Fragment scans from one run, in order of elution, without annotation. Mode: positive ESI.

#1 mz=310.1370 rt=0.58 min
Product m/z  rel. int.
-------------------------
182.0787     999
183.0837     70
237.2070     50
247.8469     50
270.9201     56
286.9355     76
288.9323     340
293.1097     447
310.1367     859

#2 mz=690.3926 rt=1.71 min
Product m/z  rel. int.
-------------------------
100.0769     224
110.0428     41
111.0525     46
165.0682     72
193.0629     78
243.1379     237
243.1738     87
260.1649     456
270.1489     298
288.1584     101
600.6226     53
690.3917     999

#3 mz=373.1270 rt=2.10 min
Product m/z  rel. int.
-------------------------
86.0970      44
133.0872     28
137.0615     165
140.0698     40
166.0524     46
270.1675     29
342.4135     34
373.1266     999

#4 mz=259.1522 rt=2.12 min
Product m/z  rel. int.
-------------------------
84.9606      57
88.9531      11
125.0877     12
129.1636     12
172.9546     28
177.2281     13
179.1083     23
208.9281     21
236.9246     17
237.9085     107
243.1260     20
255.9227     16
259.1516     999

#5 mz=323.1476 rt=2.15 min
Product m/z  rel. int.
-------------------------
87.0448      37
109.0655     31
115.0760     34
121.0663     32
206.2436     33
231.0685     62
232.9311     51
250.9439     36
261.1151     36
265.0519     42
282.9085     57
305.1394     60
307.1552     49
323.1457     999

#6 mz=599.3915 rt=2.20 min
Product m/z  rel. int.
-------------------------
84.0809      161
102.0914     999
103.0959     86
123.1183     178
159.0666     47
202.1104     106
216.1237     307
298.2019     144
385.2770     103
599.3893     466

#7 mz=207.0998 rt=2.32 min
Product m/z  rel. int.
-------------------------
84.9599      999
102.9703     189
120.9809     83
125.9863     153
143.9969     377
149.0600     96
162.0074     43
166.0501     129
189.0545     50
207.0992     51

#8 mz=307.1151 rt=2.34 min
Product m/z  rel. int.
-------------------------
84.9608      87
99.0456      63
106.0575     82
116.1080     106
123.1181     79
177.0564     148
220.9072     83
289.1448     142
300.3128     81
307.1191     999

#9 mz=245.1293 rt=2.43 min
Product m/z  rel. int.
-------------------------
98.0600      244
120.0809     999
121.0856     91
124.0870     685
154.0758     138
211.1351     46
217.1372     133

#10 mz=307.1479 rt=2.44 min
Product m/z  rel. int.
-------------------------
89.0602      49
95.9002      31
116.1084     29
123.0817     31
124.0883     28
135.0821     32
145.1032     26
171.1190     32
200.1491     44
202.1100     28
220.9098     27
289.1455     38
291.1610     30
307.1507     999

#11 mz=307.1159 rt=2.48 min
Product m/z  rel. int.
-------------------------
90.9772      40
97.0654      39
109.0660     46
116.0716     47
117.0920     56
123.0816     59
124.0884     42
133.0661     51
143.0857     55
173.1350     44
220.9099     55
289.1162     38
289.1459     77
307.1192     999

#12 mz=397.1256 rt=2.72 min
Product m/z  rel. int.
-------------------------
84.1095      532
84.8707      577
103.0400     999
140.0695     694
353.1783     723

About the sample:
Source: Zea mays with Bacillus subtilis
MS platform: Q-Exactive
Preparation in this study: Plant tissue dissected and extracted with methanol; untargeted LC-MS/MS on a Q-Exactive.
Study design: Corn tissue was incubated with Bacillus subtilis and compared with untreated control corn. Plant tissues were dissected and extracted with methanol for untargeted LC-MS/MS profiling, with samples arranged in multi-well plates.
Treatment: Bacillus subtilis inoculation
Material: corn plant tissue
Extract: methanol
Data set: Corn-Bacillus Interaction V
Repository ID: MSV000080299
